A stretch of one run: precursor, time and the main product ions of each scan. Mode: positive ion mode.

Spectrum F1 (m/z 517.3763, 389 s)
{[517.374,100%], [515.874,3%], [515.355,4%], [515.299,4%], [514.356,3%], [514.307,5%], [502.399,3%], [502.347,4%], [497.392,4%], [481.250,3%], [478.886,4%], [473.267,4%], [469.322,3%], [461.229,4%], [459.250,19%], [459.071,3%], [431.213,2%], [419.213,3%], [395.175,4%], [391.195,3%], [382.158,4%], [371.094,4%], [363.118,3%], [338.250,2%], [337.273,5%], [313.267,4%], [261.006,2%], [258.117,4%], [245.218,3%], [235.082,3%], [184.917,3%], [184.075,12%], [146.975,3%], [142.068,5%], [124.998,3%], [104.108,5%]}

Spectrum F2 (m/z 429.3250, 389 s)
{[429.322,100%], [427.429,2%], [427.330,3%], [408.222,2%], [400.118,3%], [371.036,2%], [370.088,2%], [353.226,3%], [344.925,2%], [337.208,3%], [315.950,2%], [273.142,2%], [252.081,2%], [243.145,2%], [225.048,3%], [216.924,3%], [212.995,3%], [204.815,4%], [178.975,3%], [149.134,5%], [148.009,3%], [139.112,3%], [127.074,3%]}

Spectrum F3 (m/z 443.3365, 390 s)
{[443.335,100%], [441.339,5%], [428.262,6%], [414.981,7%], [399.089,5%], [398.252,5%], [398.207,6%], [381.246,6%], [373.172,6%], [367.236,4%], [365.685,6%], [339.214,4%], [322.080,7%], [315.202,4%], [202.977,4%], [182.084,7%], [176.033,6%], [173.135,5%], [160.926,5%], [136.074,5%], [126.935,10%], [123.119,6%], [116.062,5%], [95.077,8%], [87.975,6%]}

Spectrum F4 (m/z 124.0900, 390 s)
{[124.087,100%], [84.054,3%], [83.062,9%]}

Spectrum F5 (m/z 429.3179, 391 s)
{[429.318,100%], [427.362,11%], [427.319,4%], [427.242,4%], [411.338,6%], [405.834,5%], [400.091,4%], [398.286,4%], [363.037,4%], [340.217,4%], [310.277,5%], [286.177,4%], [276.045,5%], [265.244,6%], [263.979,6%], [248.946,6%], [245.064,4%], [240.105,4%], [223.008,4%], [208.139,4%], [196.017,4%], [152.064,7%], [120.068,5%], [97.065,6%]}

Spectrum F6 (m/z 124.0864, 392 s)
{[124.087,100%], [109.054,3%]}

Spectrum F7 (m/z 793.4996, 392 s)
{[793.497,100%], [790.596,6%], [790.540,9%], [790.437,6%], [789.549,17%], [774.060,6%], [747.480,6%], [731.462,6%], [706.450,6%], [701.486,7%], [676.652,8%], [666.475,5%], [610.016,7%], [577.210,5%], [538.532,9%], [530.842,10%], [528.387,6%], [469.315,6%], [462.882,5%], [461.309,5%], [459.244,7%], [385.111,5%], [383.061,6%], [351.201,5%], [337.135,6%], [318.908,5%], [301.153,6%], [295.753,5%], [231.062,6%], [185.072,6%], [184.076,13%], [181.070,6%], [169.023,5%], [155.012,5%], [147.080,6%], [87.044,5%]}

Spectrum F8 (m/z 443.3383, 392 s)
{[443.338,100%], [441.318,10%], [441.071,3%], [427.309,4%], [425.174,4%], [401.088,4%], [399.230,5%], [385.201,7%], [381.186,4%], [374.957,4%], [363.262,6%], [296.063,4%], [295.166,5%], [274.068,5%], [271.909,4%], [256.186,4%], [255.120,5%], [250.114,7%], [195.970,4%], [165.053,3%], [154.086,5%], [99.048,7%], [93.069,5%]}

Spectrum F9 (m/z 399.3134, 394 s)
{[399.312,100%], [397.329,2%], [397.213,5%], [397.174,3%], [396.485,3%], [386.999,3%], [382.239,3%], [381.151,2%], [380.304,2%], [374.935,2%], [372.114,4%], [342.311,2%], [337.105,2%], [331.975,3%], [280.892,2%], [275.088,3%], [273.185,2%], [261.934,2%], [259.155,3%], [253.102,2%], [251.153,3%], [235.135,2%], [215.015,2%], [206.898,2%], [195.106,3%], [157.127,3%], [151.153,2%], [144.047,2%], [140.069,2%], [123.051,3%], [85.028,13%]}

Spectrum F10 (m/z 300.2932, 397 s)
{[300.291,100%], [283.273,6%], [282.278,10%], [281.120,5%], [268.123,7%], [245.227,5%], [239.225,7%], [195.116,6%], [193.161,6%], [179.182,10%], [175.139,5%], [165.023,8%], [162.801,5%], [158.036,9%], [155.105,9%], [136.086,12%], [133.106,8%], [111.077,5%], [109.102,20%]}

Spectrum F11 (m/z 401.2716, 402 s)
{[401.271,70%], [399.311,100%], [399.234,3%], [399.209,4%], [393.960,2%], [377.005,2%], [336.872,2%], [317.205,3%], [127.079,3%], [108.083,2%], [85.027,3%]}

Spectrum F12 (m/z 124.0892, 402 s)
{[124.088,100%], [97.075,2%], [84.042,2%]}

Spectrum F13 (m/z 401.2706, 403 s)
{[401.271,89%], [399.311,100%], [398.765,3%], [375.281,2%], [271.125,4%], [243.083,2%], [175.146,2%], [140.072,3%], [137.130,2%], [85.028,5%]}

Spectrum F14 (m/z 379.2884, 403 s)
{[379.288,56%], [377.268,100%], [376.772,5%], [376.359,6%], [320.191,6%], [288.240,9%], [287.240,38%], [272.264,7%], [269.236,15%], [245.227,6%], [242.198,4%], [228.181,5%], [217.162,8%], [214.166,6%], [208.895,4%], [205.195,9%], [201.158,5%], [200.156,7%], [199.148,7%], [196.123,4%], [195.121,10%], [193.123,7%], [185.140,10%], [174.138,11%], [170.046,6%], [165.129,4%], [147.121,8%], [145.065,7%], [136.932,5%], [135.085,10%], [133.100,6%], [129.069,5%], [123.110,6%], [122.104,5%], [119.087,5%], [109.105,10%]}

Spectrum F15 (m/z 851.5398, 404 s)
{[851.540,100%], [849.598,7%], [848.648,11%], [848.575,10%], [847.581,7%], [806.557,5%], [805.530,10%], [748.527,6%], [747.487,7%], [685.483,6%], [501.186,11%], [498.180,9%], [497.841,6%], [497.169,13%], [433.045,8%], [402.194,9%], [393.221,6%], [380.272,5%], [379.156,5%], [378.269,15%], [378.215,5%], [377.272,95%], [377.170,8%], [367.171,8%], [360.955,6%], [356.281,7%], [338.212,6%], [313.206,5%], [309.233,7%], [306.143,7%], [226.953,14%], [223.091,5%], [213.109,8%], [142.935,5%], [117.097,6%], [101.069,6%]}

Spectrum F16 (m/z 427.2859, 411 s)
{[427.287,100%], [425.304,4%], [425.256,4%], [425.196,10%], [410.330,3%], [409.263,5%], [404.078,4%], [387.222,4%], [386.439,3%], [376.327,5%], [375.173,5%], [369.142,5%], [369.068,5%], [367.299,6%], [353.202,5%], [352.176,3%], [333.978,5%], [325.337,6%], [320.164,4%], [312.186,8%], [247.242,4%], [237.111,4%], [234.110,4%], [197.169,5%], [197.137,4%], [195.096,4%], [182.088,3%], [181.087,4%], [169.169,6%], [167.040,6%], [164.080,3%], [144.103,3%], [129.072,3%], [123.079,3%], [117.995,5%]}

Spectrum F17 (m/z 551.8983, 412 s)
{[546.063,32%], [529.038,32%], [526.168,20%], [524.256,31%], [495.267,21%], [494.212,22%], [481.075,20%], [472.024,21%], [467.763,40%], [462.253,23%], [461.197,25%], [446.241,22%], [414.315,26%], [365.312,32%], [359.290,26%], [327.191,20%], [304.115,23%], [254.898,22%], [233.173,51%], [225.038,30%], [216.845,22%], [216.155,37%], [215.149,46%], [192.941,32%], [186.122,30%], [173.009,30%], [165.097,31%], [157.083,28%], [140.072,20%], [124.937,26%], [118.094,23%], [117.089,100%], [115.077,22%], [94.936,33%], [85.029,28%], [80.944,22%]}

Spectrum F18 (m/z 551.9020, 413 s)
{[550.284,58%], [549.417,55%], [548.877,67%], [548.086,77%], [532.400,62%], [510.913,58%], [471.360,100%], [449.300,62%], [403.329,58%], [392.667,80%], [382.162,62%], [343.136,55%], [342.334,75%], [339.108,65%], [331.221,58%], [328.266,60%], [327.203,55%], [327.041,60%], [313.282,55%], [291.219,58%], [265.143,83%], [215.137,80%], [208.086,52%], [201.164,58%], [186.127,75%], [184.064,58%], [176.141,83%], [175.135,60%], [175.114,55%], [155.007,83%], [154.938,55%], [139.072,67%], [117.094,83%], [82.034,80%], [81.031,70%], [80.947,58%]}

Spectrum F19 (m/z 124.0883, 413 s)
{[124.089,100%], [83.060,3%]}

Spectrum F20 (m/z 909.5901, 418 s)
{[909.585,100%], [907.887,5%], [907.646,7%], [906.638,6%], [905.635,12%], [905.445,5%], [905.404,6%], [865.550,9%], [793.498,5%], [706.490,7%], [653.097,7%], [584.236,4%], [580.124,9%], [576.249,4%], [575.401,5%], [566.885,7%], [557.072,6%], [529.257,5%], [406.989,5%], [403.303,4%], [386.279,5%], [363.305,4%], [329.899,6%], [263.964,4%], [256.880,4%], [235.180,5%], [235.089,4%], [220.045,6%], [215.225,4%], [211.073,8%], [196.878,5%], [191.018,5%], [188.033,8%], [167.072,5%], [157.091,5%], [87.048,5%]}

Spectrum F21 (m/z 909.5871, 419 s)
{[909.583,100%], [905.630,8%], [863.593,12%], [861.194,7%], [847.102,6%], [820.987,6%], [765.990,6%], [764.464,6%], [759.526,6%], [715.509,7%], [683.846,6%], [618.861,6%], [595.250,7%], [592.287,6%], [576.174,6%], [567.297,10%], [561.384,5%], [519.848,7%], [500.187,9%], [486.211,6%], [465.068,7%], [368.188,6%], [337.108,16%], [327.219,6%], [317.083,8%], [317.056,6%], [310.250,6%], [299.202,10%], [292.112,5%], [286.994,9%], [268.274,6%], [231.056,9%], [190.899,7%], [154.102,7%], [87.041,7%], [84.101,9%]}

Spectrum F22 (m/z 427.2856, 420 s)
{[425.205,100%], [395.348,76%], [394.298,53%], [391.298,47%], [380.251,42%], [373.210,40%], [366.147,36%], [355.068,60%], [353.232,47%], [333.055,40%], [319.184,60%], [312.302,40%], [311.305,58%], [301.083,67%], [299.235,56%], [294.898,44%], [273.911,56%], [271.067,44%], [255.162,42%], [255.053,44%], [237.134,78%], [232.132,56%], [223.885,40%], [197.073,42%], [193.122,62%], [165.039,58%], [143.005,62%], [118.121,42%], [97.104,58%], [85.029,38%], [85.014,56%], [83.023,51%]}

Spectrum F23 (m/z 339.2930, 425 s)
{[339.291,32%], [337.285,3%], [337.111,100%], [337.000,3%], [331.220,3%], [281.151,5%], [278.145,4%], [244.151,5%], [217.121,3%], [216.076,4%], [214.103,5%], [177.168,5%], [177.109,5%], [165.086,4%], [139.079,4%], [135.965,4%], [123.120,3%], [109.101,5%], [98.070,4%], [97.100,4%], [85.059,4%], [77.000,5%]}

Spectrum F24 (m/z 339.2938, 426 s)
{[339.293,25%], [337.107,100%], [337.067,8%], [326.243,4%], [324.228,2%], [319.276,3%], [302.210,4%], [295.156,2%], [290.169,3%], [265.276,4%], [265.108,2%], [215.024,3%], [191.185,3%], [167.106,4%], [151.147,4%], [149.136,3%], [135.001,3%], [131.001,3%], [125.033,3%], [123.043,2%], [121.106,2%], [111.117,3%], [111.079,3%], [81.069,2%]}

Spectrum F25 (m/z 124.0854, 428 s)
{[124.088,100%], [93.930,2%], [84.061,2%], [84.044,1%], [83.061,1%]}

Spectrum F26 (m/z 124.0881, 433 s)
{[124.088,100%], [83.061,3%]}

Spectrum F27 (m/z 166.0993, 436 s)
{[166.099,100%], [151.016,4%], [148.090,6%], [148.073,6%], [125.989,6%], [125.083,3%], [124.086,62%], [108.003,4%], [107.066,4%], [102.120,6%], [84.960,4%], [84.042,7%], [83.061,4%]}

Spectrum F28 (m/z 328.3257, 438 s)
{[328.324,100%], [326.359,7%], [312.286,8%], [311.300,18%], [311.193,6%], [310.316,13%], [308.190,6%], [293.167,6%], [288.026,8%], [286.153,5%], [283.157,9%], [275.203,6%], [270.288,9%], [253.198,7%], [249.271,8%], [245.046,5%], [207.122,6%], [165.113,5%], [142.080,5%], [122.985,5%], [98.988,6%], [95.091,10%], [95.080,7%]}

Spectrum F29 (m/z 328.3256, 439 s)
{[328.326,100%], [326.047,5%], [311.297,16%], [309.157,6%], [295.088,7%], [273.214,5%], [271.114,9%], [267.262,5%], [247.096,7%], [245.032,6%], [212.046,5%], [208.131,7%], [207.120,5%], [189.117,12%], [169.111,7%], [149.058,6%], [147.060,5%], [109.104,10%], [95.088,7%], [94.065,5%]}

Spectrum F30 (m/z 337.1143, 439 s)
{[335.228,70%], [321.316,52%], [309.180,76%], [293.165,58%], [269.258,52%], [181.079,61%], [163.892,64%], [159.121,100%], [141.045,73%]}

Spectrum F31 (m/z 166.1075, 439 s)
{[149.072,7%], [148.092,18%], [143.996,5%], [125.085,17%], [125.067,11%], [124.089,100%], [123.090,7%], [92.987,8%], [84.042,7%], [83.061,8%]}

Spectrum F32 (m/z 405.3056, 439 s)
{[405.303,100%], [403.695,12%], [403.333,8%], [403.302,7%], [402.174,6%], [358.929,6%], [321.993,7%], [240.044,10%], [223.164,5%], [219.154,7%], [195.973,7%], [195.120,7%], [190.019,7%], [163.098,5%], [127.114,9%], [126.032,8%], [125.135,7%], [113.132,6%]}

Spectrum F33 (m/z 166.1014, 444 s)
{[166.100,83%], [149.089,9%], [148.088,19%], [139.094,8%], [125.060,7%], [124.087,100%], [121.963,8%], [120.080,8%]}

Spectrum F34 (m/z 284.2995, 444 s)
{[284.298,100%], [282.224,6%], [268.141,7%], [268.114,11%], [243.135,9%], [241.256,11%], [241.173,5%], [241.123,6%], [214.079,6%], [173.090,6%], [159.090,8%], [97.100,8%], [91.062,13%], [90.977,9%]}

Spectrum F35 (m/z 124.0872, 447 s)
{[124.088,100%], [83.061,4%]}

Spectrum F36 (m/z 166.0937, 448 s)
{[151.100,6%], [150.067,5%], [148.073,4%], [125.089,8%], [125.072,5%], [124.087,100%], [123.035,7%], [120.056,8%], [108.083,4%], [107.062,10%], [102.970,4%], [84.042,6%], [83.059,7%], [81.041,5%], [80.947,6%]}

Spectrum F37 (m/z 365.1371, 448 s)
{[365.142,100%], [363.187,7%], [363.163,6%], [348.297,6%], [319.115,8%], [311.200,7%], [284.108,6%], [259.209,5%], [240.289,6%], [237.100,7%], [220.915,9%], [199.083,7%], [133.106,9%], [125.026,13%], [116.073,8%], [101.060,10%], [90.976,13%]}

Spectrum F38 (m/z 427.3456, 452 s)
{[427.347,100%], [425.335,3%], [425.218,7%], [401.227,4%], [391.219,4%], [378.824,4%], [357.890,4%], [343.206,4%], [316.182,4%], [301.220,3%], [301.183,5%], [272.092,5%], [267.263,5%], [251.986,3%], [250.876,6%], [242.865,5%], [138.904,5%], [137.134,4%], [120.079,6%], [113.060,4%], [85.025,5%]}

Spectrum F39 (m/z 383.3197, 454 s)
{[383.316,100%], [381.305,15%], [381.268,9%], [381.162,12%], [381.094,8%], [360.193,7%], [358.194,11%], [338.347,15%], [338.272,8%], [338.171,6%], [318.023,8%], [295.167,9%], [284.078,12%], [239.093,7%], [233.102,9%], [225.074,7%], [192.190,6%], [179.105,7%], [169.032,8%], [142.012,10%], [135.082,8%], [127.113,9%], [125.063,8%], [119.088,9%]}

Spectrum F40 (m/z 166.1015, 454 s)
{[166.100,100%], [150.066,6%], [149.084,3%], [148.080,3%], [126.068,4%], [125.089,7%], [124.088,67%], [123.083,2%], [121.089,3%], [107.061,2%], [107.047,4%], [85.043,4%], [83.062,6%], [81.027,4%]}

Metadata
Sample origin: Homo sapiens
Acquired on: impact
Time: day 12
Material: feces
Extract: ethanol-water (9:1)
Clinical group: healthy
Method: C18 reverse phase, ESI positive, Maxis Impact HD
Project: Malawi Legume Study
Tags: Stool, metabolomics
